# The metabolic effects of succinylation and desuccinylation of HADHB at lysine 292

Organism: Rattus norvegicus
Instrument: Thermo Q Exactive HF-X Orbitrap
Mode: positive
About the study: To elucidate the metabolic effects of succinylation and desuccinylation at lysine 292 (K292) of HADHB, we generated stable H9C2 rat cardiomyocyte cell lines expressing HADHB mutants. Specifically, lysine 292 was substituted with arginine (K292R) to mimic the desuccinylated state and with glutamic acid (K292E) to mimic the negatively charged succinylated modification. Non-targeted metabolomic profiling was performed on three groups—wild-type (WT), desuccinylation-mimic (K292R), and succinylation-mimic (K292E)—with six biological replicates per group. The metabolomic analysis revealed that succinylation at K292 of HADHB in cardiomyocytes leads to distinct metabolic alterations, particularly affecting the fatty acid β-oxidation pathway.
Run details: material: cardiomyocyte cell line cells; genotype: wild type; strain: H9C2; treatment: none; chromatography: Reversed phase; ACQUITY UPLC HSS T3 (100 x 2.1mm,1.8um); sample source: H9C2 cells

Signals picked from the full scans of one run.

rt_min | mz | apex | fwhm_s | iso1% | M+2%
5.69 | 809.5842 | 1.4e6 | 5 | - | -
5.69 | 90.0918 | 1.4e6 | 58 | - | -
5.69 | 175.1114 | 1.2e6 | 5 | - | -
5.69 | 355.0924 | 1.0e6 | 6 | - | -
5.69 | 197.1536 | 9.9e5 | 8 | - | -
5.69 | 122.0603 | 9.4e5 | 15 | - | -
5.69 | 164.0667 | 8.5e5 | 18 | - | -
5.70 | 760.1287 | 2.0e6 | 15 | - | -
5.70 | 665.2357 | 1.7e6 | 12 | - | -
5.70 | 183.0102 | 1.2e6 | 36 | - | -
5.70 | 96.0448 | 9.1e5 | 8 | - | -
5.71 | 384.3091 | 9.5e6 | 11 | 23 | -
5.71 | 322.0781 | 2.7e6 | 3 | - | -
5.71 | 299.0615 | 2.1e6 | 4 | - | -
5.71 | 212.2378 | 1.3e6 | 11 | - | -
5.71 | 704.5146 | 9.1e5 | 8 | - | -
5.72 | 111.5228 | 6.0e6 | 63 | - | -
5.72 | 428.3353 | 3.9e6 | 9 | - | -
5.72 | 128.1433 | 3.2e6 | 53 | - | -
5.72 | 522.2846 | 1.8e6 | 56 | - | -
5.72 | 90.5797 | 1.4e6 | 12 | - | -
5.72 | 104.0306 | 1.1e6 | 20 | - | -
5.72 | 335.3008 | 1.0e6 | 8 | - | -
5.74 | 145.0649 | 3.3e6 | 5 | - | -
5.74 | 293.1383 | 3.0e6 | 5 | - | -
5.74 | 223.1697 | 2.3e6 | 34 | - | -
5.74 | 123.0406 | 1.3e6 | 31 | - | -
5.74 | 328.1757 | 1.1e6 | 3 | - | -
5.74 | 255.1950 | 1.1e6 | 4 | - | -
5.74 | 233.1169 | 1.1e6 | 10 | - | -
5.74 | 121.0284 | 1.0e6 | 16 | - | -
5.74 | 261.0873 | 9.1e5 | 6 | - | -
5.74 | 625.5174 | 8.5e5 | 11 | - | -
5.75 | 450.3780 | 9.5e6 | 11 | 26 | -
5.75 | 84.0643 | 9.5e6 | 214 | - | -
5.75 | 494.4050 | 4.8e6 | 8 | - | -
5.75 | 253.1438 | 1.9e6 | 6 | - | -
5.75 | 624.3937 | 1.4e6 | 8 | - | -
5.75 | 143.0338 | 1.2e6 | 14 | - | -
5.75 | 118.0472 | 1.2e6 | 4 | - | -
5.75 | 251.1268 | 1.1e6 | 7 | - | -
5.75 | 611.1827 | 1.0e6 | 14 | - | -
5.75 | 301.1419 | 8.8e5 | 7 | - | -
5.75 | 244.1907 | 8.3e5 | 11 | - | -
5.76 | 317.1951 | 2.2e6 | 6 | - | -
5.76 | 183.5880 | 1.4e6 | 5 | - | -
5.76 | 519.1356 | 1.2e6 | 13 | - | -
5.76 | 370.3552 | 1.1e6 | 16 | - | -
5.76 | 172.1697 | 1.0e6 | 9 | - | -
5.76 | 363.2908 | 9.0e5 | 12 | - | -
5.76 | 215.9834 | 8.8e5 | 11 | - | -
5.76 | 132.0658 | 8.6e5 | 7 | - | -
5.78 | 193.1586 | 1.0e7 | 5 | 13 | -
5.78 | 95.0861 | 9.8e6 | 8 | - | -
5.78 | 175.1483 | 7.5e6 | 5 | 14 | -
5.78 | 572.2992 | 4.7e6 | 35 | - | -
5.78 | 81.0704 | 2.4e6 | 16 | - | -
5.78 | 183.1742 | 2.2e6 | 5 | - | -
5.78 | 165.1639 | 2.1e6 | 11 | - | -
5.78 | 546.2813 | 1.8e6 | 34 | - | -
5.78 | 338.1791 | 1.6e6 | 3 | - | -
5.78 | 94.5462 | 1.5e6 | 28 | - | -
5.78 | 198.0170 | 1.5e6 | 56 | - | -
5.78 | 99.5125 | 1.1e6 | 8 | - | -
5.78 | 266.1512 | 1.1e6 | 8 | - | -
5.78 | 152.0165 | 1.1e6 | 13 | - | -
5.79 | 272.2578 | 7.7e6 | 14 | - | -
5.79 | 90.5074 | 4.7e6 | 74 | - | -
5.79 | 199.1325 | 4.2e6 | 4 | - | -
5.79 | 120.0256 | 2.4e6 | 37 | - | -
5.79 | 297.1339 | 1.9e6 | 11 | - | -
5.79 | 186.2216 | 1.9e6 | 14 | - | -
5.79 | 114.0169 | 1.8e6 | 73 | - | -
5.79 | 495.4096 | 1.4e6 | 8 | - | -
5.79 | 133.0325 | 1.4e6 | 13 | - | -
5.79 | 345.2655 | 9.2e5 | 11 | - | -
5.80 | 255.1592 | 1.3e6 | 6 | - | -
5.80 | 239.1640 | 1.2e6 | 14 | - | -
5.80 | 146.9804 | 1.0e6 | 10 | - | -
5.80 | 102.0384 | 9.9e5 | 15 | - | -
5.80 | 198.0974 | 8.7e5 | 5 | - | -
5.80 | 419.3157 | 8.6e5 | 10 | - | -
5.81 | 354.0917 | 4.2e6 | 16 | 23 | -
5.81 | 76.0399 | 2.6e6 | 118 | - | -
5.81 | 91.5052 | 2.0e6 | 12 | - | -
5.81 | 372.1967 | 1.6e6 | 4 | - | -
5.81 | 748.5307 | 1.4e6 | 5 | - | -
5.81 | 749.5320 | 1.3e6 | 9 | - | -
5.81 | 226.1799 | 8.8e5 | 8 | - | -
5.81 | 111.0440 | 8.7e5 | 7 | - | -
5.81 | 170.1539 | 8.6e5 | 9 | - | -
5.82 | 288.2528 | 3.4e6 | 5 | - | -
5.82 | 254.2477 | 2.7e6 | 12 | - | -
5.82 | 95.0443 | 1.9e6 | 29 | - | -
5.82 | 141.9835 | 1.8e6 | 74 | - | -
5.82 | 753.5573 | 1.5e6 | 14 | - | -
5.82 | 244.2270 | 1.5e6 | 5 | - | -
5.82 | 538.4309 | 1.2e6 | 10 | - | -
5.82 | 400.7644 | 1.2e6 | 5 | - | -
5.82 | 591.9802 | 1.0e6 | 8 | - | -
5.82 | 500.3782 | 1.0e6 | 4 | - | -
5.82 | 195.1228 | 1.0e6 | 35 | - | -
5.84 | 86.0969 | 5.2e6 | 62 | - | -
5.84 | 295.1896 | 2.0e6 | 7 | - | -
5.84 | 480.3087 | 1.9e6 | 30 | - | -
5.84 | 496.2673 | 1.6e6 | 15 | - | -
5.84 | 313.2361 | 1.5e6 | 17 | - | -
5.84 | 353.1170 | 1.2e6 | 8 | - | -
5.85 | 145.0648 | 7.8e6 | 5 | - | -
5.85 | 718.5826 | 2.0e6 | 5 | - | -
5.85 | 573.3001 | 2.0e6 | 26 | - | -
5.85 | 386.2168 | 1.3e6 | 3 | - | -
5.85 | 249.1476 | 1.1e6 | 4 | - | -
5.85 | 499.2865 | 8.8e5 | 8 | - | -
5.86 | 342.1906 | 8.2e6 | 5 | - | -
5.86 | 185.1146 | 5.7e6 | 35 | - | -
5.86 | 108.0811 | 4.3e6 | 344 | - | -
5.86 | 296.1310 | 2.9e6 | 4 | - | -
5.86 | 610.1865 | 1.8e6 | 17 | - | -
5.86 | 368.2558 | 1.6e6 | 7 | - | -
5.86 | 313.2742 | 1.3e6 | 17 | - | -
5.86 | 108.0448 | 1.3e6 | 10 | - | -
5.86 | 763.6052 | 1.3e6 | 8 | - | -
5.86 | 136.9402 | 1.3e6 | 17 | - | -
5.86 | 721.5596 | 1.1e6 | 8 | - | -
5.86 | 104.0306 | 8.9e5 | 7 | - | -
5.88 | 80.0500 | 1.0e7 | 81 | - | -
5.88 | 269.2109 | 7.6e6 | 9 | 18 | -
5.88 | 168.1384 | 4.0e6 | 3 | - | -
5.88 | 278.1749 | 3.6e6 | 3 | - | -
5.88 | 117.1023 | 3.4e6 | 55 | - | -
5.88 | 251.2005 | 3.0e6 | 9 | - | -
5.88 | 237.1486 | 2.2e6 | 11 | - | -
5.88 | 289.1584 | 2.0e6 | 5 | - | -
5.88 | 119.0899 | 1.7e6 | 43 | - | -
5.88 | 219.1378 | 1.4e6 | 8 | - | -
5.88 | 260.1321 | 1.3e6 | 4 | - | -
5.88 | 199.1804 | 1.1e6 | 7 | - | -
5.88 | 551.3883 | 9.1e5 | 8 | - | -
5.88 | 118.0472 | 9.0e5 | 8 | - | -
5.88 | 503.2965 | 8.4e5 | 14 | - | -
5.89 | 254.2106 | 6.1e6 | 4 | - | -
5.89 | 272.2209 | 5.8e6 | 5 | - | -
5.89 | 266.0876 | 4.7e6 | 4 | - | -
5.89 | 200.9962 | 4.1e6 | 76 | - | -
5.89 | 252.0171 | 3.7e6 | 5 | - | -
5.89 | 808.5839 | 2.8e6 | 14 | 52 | -
5.89 | 226.0425 | 2.8e6 | 4 | - | -
5.89 | 181.0407 | 2.7e6 | 3 | - | -
5.89 | 494.3239 | 1.1e6 | 13 | - | -
5.89 | 274.2550 | 9.8e5 | 4 | - | -
5.89 | 571.2866 | 8.8e5 | 8 | - | -
5.90 | 265.0905 | 8.4e6 | 4 | - | -
5.90 | 207.0319 | 4.7e6 | 4 | - | -
5.90 | 226.0605 | 4.5e6 | 3 | - | -
5.90 | 249.0586 | 3.2e6 | 4 | - | -
5.90 | 414.3313 | 3.0e6 | 10 | - | -
5.90 | 324.2294 | 2.2e6 | 3 | - | -
5.90 | 385.1558 | 2.1e6 | 4 | - | -
5.90 | 266.0692 | 2.1e6 | 4 | - | -
5.90 | 241.0743 | 2.0e6 | 4 | - | -
5.90 | 309.2047 | 1.3e6 | 8 | - | -
5.90 | 527.3131 | 1.3e6 | 12 | - | -
5.90 | 227.0398 | 1.2e6 | 3 | - | -
5.90 | 143.1068 | 1.0e6 | 11 | - | -
5.91 | 806.5634 | 1.2e6 | 11 | - | -
5.91 | 101.0714 | 1.1e6 | 32 | - | -
5.91 | 690.5532 | 1.1e6 | 5 | - | -
5.92 | 273.0908 | 4.1e6 | 4 | 30 | -
5.92 | 237.1845 | 3.8e6 | 11 | - | -
5.92 | 789.6214 | 2.0e6 | 17 | - | -
5.92 | 83.0668 | 1.4e6 | 5 | - | -
5.92 | 155.1068 | 1.1e6 | 14 | - | -
5.92 | 270.3148 | 1.1e6 | 7 | - | -
5.94 | 272.1849 | 6.9e6 | 4 | - | -
5.94 | 219.1744 | 5.4e6 | 8 | - | -
5.94 | 347.2993 | 4.5e6 | 7 | - | -
5.94 | 195.1378 | 3.5e6 | 6 | - | -
5.94 | 225.1963 | 3.0e6 | 5 | - | -
5.94 | 420.1982 | 2.8e6 | 6 | - | -
5.94 | 251.1647 | 2.1e6 | 31 | - | -
5.94 | 549.3025 | 1.9e6 | 19 | - | -
5.94 | 127.1117 | 1.5e6 | 30 | - | -
5.94 | 201.1635 | 1.5e6 | 15 | - | -
5.94 | 277.1781 | 1.2e6 | 6 | - | -
5.95 | 97.0653 | 5.1e6 | 5 | - | -
5.95 | 274.2246 | 4.7e6 | 3 | - | -
5.95 | 109.0652 | 4.2e6 | 5 | - | -
5.95 | 429.1893 | 3.3e6 | 15 | - | -
5.95 | 388.2265 | 3.3e6 | 5 | - | -
5.95 | 161.1322 | 1.7e6 | 16 | - | -
5.95 | 202.9692 | 1.6e6 | 54 | - | -
5.95 | 207.1740 | 1.4e6 | 8 | - | -
5.95 | 130.1593 | 1.3e6 | 49 | - | -
5.95 | 284.9724 | 1.2e6 | 17 | - | -
5.96 | 747.5747 | 2.5e6 | 12 | - | -
5.96 | 268.9979 | 2.2e6 | 58 | - | -
5.98 | 91.8464 | 1.0e7 | 3 | - | -
5.98 | 217.1886 | 5.1e6 | 4 | - | -
5.98 | 91.8502 | 4.5e6 | 3 | - | -
5.98 | 89.8233 | 4.2e6 | 5 | - | -
5.98 | 216.1823 | 4.0e6 | 5 | - | -
5.98 | 340.2716 | 3.6e6 | 5 | - | -
5.98 | 233.1539 | 3.4e6 | 8 | - | -
5.98 | 163.1415 | 3.4e6 | 5 | - | -
5.98 | 486.3730 | 3.2e6 | 5 | - | -
5.98 | 206.6531 | 3.1e6 | 3 | - | -
5.98 | 115.0543 | 3.1e6 | 4 | - | -
5.98 | 205.0860 | 2.9e6 | 4 | - | -
5.98 | 145.1013 | 2.9e6 | 6 | - | -
5.98 | 429.3410 | 2.8e6 | 5 | - | -
5.98 | 259.2356 | 2.8e6 | 4 | - | -
5.98 | 246.1591 | 2.7e6 | 4 | - | -
5.98 | 246.6500 | 2.7e6 | 6 | - | -
5.98 | 206.4138 | 2.5e6 | 4 | - | -
5.98 | 923.6115 | 2.4e6 | 7 | - | -
5.98 | 91.9615 | 2.3e6 | 4 | - | -
5.98 | 94.5737 | 2.2e6 | 5 | - | -
5.98 | 243.2045 | 2.2e6 | 4 | - | -
5.98 | 133.1010 | 2.1e6 | 13 | - | -
5.98 | 502.3667 | 2.0e6 | 5 | - | -
5.98 | 488.3494 | 2.0e6 | 5 | - | -
5.98 | 231.2039 | 1.7e6 | 4 | - | -
5.98 | 89.5713 | 1.7e6 | 4 | - | -
5.98 | 120.9663 | 1.7e6 | 58 | - | -
5.98 | 129.0696 | 1.5e6 | 5 | - | -
5.98 | 93.7414 | 1.3e6 | 3 | - | -
5.98 | 93.0701 | 1.2e6 | 30 | - | -
5.99 | 847.6070 | 9.8e6 | 4 | 60 | -
5.99 | 511.2967 | 8.6e6 | 9 | - | -
5.99 | 245.1533 | 7.0e6 | 5 | - | -
5.99 | 91.7385 | 5.9e6 | 3 | - | -
5.99 | 89.8197 | 5.8e6 | 4 | - | -
5.99 | 94.3224 | 5.8e6 | 5 | - | -
5.99 | 435.2995 | 5.2e6 | 6 | - | -
5.99 | 413.3203 | 4.5e6 | 5 | - | -
5.99 | 247.1685 | 4.4e6 | 6 | - | -
5.99 | 267.1624 | 4.2e6 | 6 | 50 | -
5.99 | 91.9581 | 4.1e6 | 3 | - | -
5.99 | 177.0910 | 4.0e6 | 6 | - | -
5.99 | 219.1867 | 4.0e6 | 4 | - | -
5.99 | 94.3263 | 3.5e6 | 5 | - | -
5.99 | 206.4018 | 3.3e6 | 4 | - | -
5.99 | 841.6519 | 3.3e6 | 3 | - | -
5.99 | 313.2157 | 3.1e6 | 5 | - | -
5.99 | 259.1689 | 3.1e6 | 5 | - | -
5.99 | 225.1486 | 2.8e6 | 7 | - | -
5.99 | 357.2749 | 2.8e6 | 5 | - | -
5.99 | 261.1847 | 2.7e6 | 7 | - | -
5.99 | 347.1468 | 2.6e6 | 4 | - | -
5.99 | 93.6267 | 2.6e6 | 4 | - | -
5.99 | 227.1429 | 2.5e6 | 4 | - | -
5.99 | 84.0580 | 2.4e6 | 4 | - | -
5.99 | 273.1861 | 2.4e6 | 7 | - | -
5.99 | 90.0742 | 2.1e6 | 5 | - | -
5.99 | 89.5688 | 2.0e6 | 4 | - | -
5.99 | 93.7385 | 2.0e6 | 3 | - | -
5.99 | 94.5769 | 2.0e6 | 4 | - | -
5.99 | 107.5841 | 2.0e6 | 5 | - | -
5.99 | 107.5880 | 1.9e6 | 5 | - | -
5.99 | 451.2754 | 1.9e6 | 4 | - | -
5.99 | 90.0711 | 1.8e6 | 6 | - | -
5.99 | 245.2200 | 1.7e6 | 4 | - | -
5.99 | 207.1380 | 1.6e6 | 21 | - | -
5.99 | 193.1227 | 1.6e6 | 7 | - | -
5.99 | 143.0336 | 1.6e6 | 12 | - | -
5.99 | 199.1480 | 1.5e6 | 3 | - | -
5.99 | 374.2362 | 1.4e6 | 9 | - | -
5.99 | 205.1225 | 1.2e6 | 8 | - | -
6.00 | 414.3005 | 3.3e6 | 4 | - | -
6.00 | 936.6133 | 3.1e6 | 7 | 88 | -
6.00 | 247.1330 | 2.0e6 | 4 | - | -
6.00 | 508.2639 | 1.9e6 | 5 | - | -
6.00 | 232.1693 | 1.9e6 | 2 | - | -
6.00 | 405.1527 | 1.8e6 | 8 | - | -
6.00 | 343.2930 | 1.5e6 | 6 | - | -
6.01 | 400.1965 | 4.2e6 | 8 | - | -
6.01 | 551.2904 | 4.2e6 | 7 | - | -
6.01 | 249.1489 | 3.7e6 | 7 | - | -
6.01 | 224.0201 | 3.2e6 | 4 | - | -
6.01 | 245.2668 | 2.2e6 | 19 | - | -
6.01 | 222.1702 | 1.5e6 | 17 | - | -
6.01 | 308.0902 | 1.4e6 | 22 | - | -
6.03 | 275.1855 | 3.1e6 | 4 | - | -
6.03 | 512.3025 | 2.8e6 | 9 | - | -
6.03 | 106.0654 | 1.3e6 | 46 | - | -
6.03 | 368.2584 | 1.3e6 | 4 | - | -
6.03 | 151.0966 | 9.6e5 | 8 | - | -
6.04 | 233.1177 | 8.7e6 | 4 | - | -
6.04 | 177.1270 | 2.6e6 | 7 | - | -
6.04 | 141.0909 | 2.1e6 | 6 | - | -
6.04 | 159.1168 | 2.1e6 | 7 | - | -
6.04 | 297.1677 | 2.0e6 | 4 | - | -
6.04 | 271.1879 | 1.6e6 | 7 | - | -
6.04 | 938.6171 | 1.5e6 | 3 | - | -
6.04 | 249.2063 | 1.4e6 | 6 | - | -
6.04 | 283.1903 | 1.3e6 | 7 | - | -
6.04 | 114.0168 | 1.2e6 | 9 | - | -
6.05 | 237.1487 | 2.2e6 | 7 | - | -
6.05 | 181.0143 | 1.9e6 | 10 | - | -
6.05 | 241.1791 | 1.4e6 | 17 | - | -
6.05 | 353.2315 | 1.4e6 | 7 | - | -
6.05 | 649.3273 | 1.3e6 | 6 | - | -
6.05 | 191.1062 | 1.2e6 | 4 | - | -
6.05 | 181.1589 | 9.3e5 | 8 | - | -
6.06 | 774.5954 | 1.7e6 | 7 | - | -
6.06 | 163.0751 | 1.4e6 | 4 | - | -
6.06 | 179.1432 | 1.4e6 | 11 | - | -
6.06 | 171.1378 | 1.0e6 | 7 | - | -
6.06 | 207.1742 | 8.9e5 | 11 | - | -
6.07 | 369.3517 | 2.9e6 | 64 | 35 | -
6.07 | 447.2004 | 2.6e6 | 12 | 31 | -
6.07 | 141.9835 | 1.2e6 | 10 | - | -
6.07 | 99.0444 | 9.6e5 | 8 | - | -
6.07 | 126.0552 | 9.2e5 | 6 | - | -
6.07 | 166.1228 | 9.0e5 | 6 | - | -
6.07 | 122.0600 | 8.5e5 | 5 | - | -
6.09 | 280.2636 | 6.3e6 | 9 | 20 | -
6.09 | 325.1683 | 5.7e6 | 8 | 42 | -
6.09 | 296.1310 | 1.9e6 | 5 | - | -
6.09 | 133.0326 | 9.0e5 | 5 | - | -
6.09 | 167.1065 | 8.8e5 | 7 | - | -
6.10 | 258.2061 | 2.3e6 | 4 | - | -
6.10 | 194.1177 | 1.8e6 | 48 | - | -
6.10 | 430.1942 | 1.2e6 | 5 | - | -
6.10 | 226.1801 | 1.1e6 | 4 | - | -
6.11 | 213.1963 | 1.5e6 | 5 | - | -
6.13 | 298.2731 | 6.2e6 | 9 | 24 | -
6.13 | 344.2622 | 4.1e6 | 55 | - | -
6.13 | 506.2876 | 1.6e6 | 16 | - | -
6.13 | 265.1790 | 1.4e6 | 8 | - | -
6.13 | 112.8959 | 1.3e6 | 17 | - | -
6.13 | 132.0353 | 1.2e6 | 19 | - | -
6.13 | 499.2865 | 9.4e5 | 7 | - | -
6.13 | 143.1068 | 9.1e5 | 7 | - | -
6.13 | 311.2219 | 8.5e5 | 5 | - | -
6.13 | 184.1695 | 8.5e5 | 5 | - | -
6.14 | 217.1216 | 7.4e6 | 4 | - | -
6.14 | 548.2967 | 5.7e6 | 44 | 33 | -
6.14 | 299.3042 | 4.3e6 | 7 | - | -
6.14 | 286.2743 | 3.4e6 | 10 | - | -
6.14 | 454.2926 | 1.4e6 | 15 | - | -
6.14 | 150.0268 | 1.1e6 | 12 | - | -
6.14 | 133.1057 | 1.0e6 | 6 | - | -
6.15 | 123.1169 | 4.4e6 | 6 | - | -
6.15 | 301.0827 | 2.3e6 | 4 | - | -
6.15 | 191.1062 | 2.1e6 | 4 | - | -
6.15 | 169.1223 | 2.1e6 | 4 | - | -
6.15 | 242.2113 | 1.8e6 | 5 | - | -
6.15 | 453.3686 | 1.3e6 | 3 | - | -
6.15 | 436.2277 | 1.1e6 | 4 | - | -
6.15 | 496.2657 | 8.9e5 | 10 | - | -
6.16 | 717.5960 | 4.0e6 | 12 | - | -
6.16 | 570.2837 | 3.0e6 | 49 | - | -
6.16 | 268.2630 | 1.9e6 | 17 | - | -
6.16 | 213.1484 | 1.5e6 | 5 | - | -
6.16 | 471.2271 | 1.4e6 | 4 | - | -
6.16 | 381.3135 | 1.1e6 | 4 | - | -
6.16 | 142.1226 | 1.0e6 | 19 | - | -
6.16 | 114.0553 | 9.9e5 | 14 | - | -
6.16 | 601.3360 | 9.9e5 | 7 | - | -
6.16 | 121.0284 | 9.4e5 | 7 | - | -
6.16 | 723.5090 | 8.8e5 | 5 | - | -
6.17 | 466.2919 | 3.1e6 | 11 | - | -
6.17 | 267.1951 | 2.7e6 | 14 | - | -
6.17 | 721.5597 | 2.1e6 | 13 | - | -
6.17 | 137.0961 | 1.7e6 | 22 | - | -
6.17 | 313.2742 | 1.6e6 | 29 | - | -
6.17 | 223.0963 | 1.6e6 | 6 | - | -
6.17 | 177.0550 | 1.6e6 | 4 | - | -
6.17 | 129.1277 | 1.3e6 | 20 | - | -
6.17 | 134.0680 | 1.2e6 | 5 | - | -
6.19 | 448.2310 | 5.5e6 | 4 | 32 | -
6.19 | 774.6045 | 3.9e6 | 10 | - | -
6.19 | 778.5754 | 2.6e6 | 7 | - | -
6.19 | 424.2254 | 1.9e6 | 6 | - | -
6.19 | 83.0667 | 1.5e6 | 19 | - | -
6.19 | 315.1432 | 1.5e6 | 4 | - | -
6.19 | 793.5549 | 1.1e6 | 4 | - | -
6.19 | 136.1122 | 8.6e5 | 14 | - | -
6.20 | 498.2822 | 3.5e6 | 22 | - | -
6.20 | 159.1168 | 1.7e6 | 10 | - | -
6.20 | 370.2962 | 1.5e6 | 8 | - | -
6.20 | 794.5757 | 1.4e6 | 4 | - | -
6.20 | 203.1797 | 1.1e6 | 13 | - | -
6.20 | 285.2049 | 9.4e5 | 3 | - | -
6.20 | 293.2103 | 9.2e5 | 5 | - | -
6.20 | 529.3141 | 9.0e5 | 4 | - | -
6.20 | 775.5335 | 8.6e5 | 4 | - | -
6.21 | 270.2064 | 8.9e6 | 4 | 19 | -
6.21 | 275.1617 | 4.2e6 | 4 | - | -
6.21 | 275.1859 | 3.8e6 | 7 | - | -
6.21 | 438.2985 | 3.8e6 | 59 | - | -
6.21 | 113.0600 | 3.2e6 | 6 | - | -
6.21 | 217.1594 | 3.1e6 | 11 | - | -
6.21 | 432.2399 | 3.0e6 | 4 | - | -
6.21 | 464.3142 | 2.7e6 | 52 | - | -
6.21 | 437.1933 | 1.5e6 | 4 | - | -
6.21 | 625.5175 | 1.4e6 | 18 | - | -
6.21 | 291.1589 | 1.3e6 | 7 | - | -
